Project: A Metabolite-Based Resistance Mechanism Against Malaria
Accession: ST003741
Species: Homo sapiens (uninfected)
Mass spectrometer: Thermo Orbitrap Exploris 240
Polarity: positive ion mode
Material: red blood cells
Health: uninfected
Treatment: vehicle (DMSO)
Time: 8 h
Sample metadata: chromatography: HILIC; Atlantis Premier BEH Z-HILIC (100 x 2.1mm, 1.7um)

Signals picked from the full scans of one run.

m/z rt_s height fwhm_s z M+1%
156.149 497 1.0e5 26 - -
217.104 497 9.7e4 15 - -
240.180 497 9.4e4 19 - -
157.133 497 8.8e4 31 - -
159.149 497 5.9e4 30 - -
195.123 498 2.3e5 26 1 11
375.321 498 2.0e5 3 - -
182.165 498 1.8e5 30 1 12
112.896 498 1.8e5 4 - -
228.195 498 1.1e5 12 - -
188.128 498 9.3e4 33 - -
96.922 498 9.2e4 4 - -
172.133 498 8.9e4 31 - -
393.339 498 8.6e4 5 - -
204.123 498 8.2e4 32 - -
116.107 498 7.4e4 33 - -
261.131 498 7.4e4 14 - -
114.893 498 6.1e4 5 - -
364.342 498 5.8e4 19 - -
151.096 498 5.4e4 34 - -
239.149 499 2.7e5 30 1 12
262.128 499 1.8e5 5 - -
168.069 499 1.3e5 7 - -
90.091 499 1.3e5 40 - -
731.998 499 1.0e5 4 - -
733.995 499 1.0e5 5 - -
735.992 499 9.9e4 5 - -
300.201 499 9.9e4 32 1 16
170.117 499 8.3e4 29 - -
273.138 499 6.5e4 11 - -
122.081 499 5.8e4 6 - -
709.072 501 5.3e5 6 1 7
717.060 501 5.2e5 6 1 5
285.047 501 2.6e5 6 - -
283.050 501 1.6e5 6 - -
340.047 501 1.4e5 7 - -
179.040 501 1.3e5 7 - -
707.075 501 1.2e5 6 - -
336.053 501 9.3e4 6 - -
553.058 501 7.3e4 6 - -
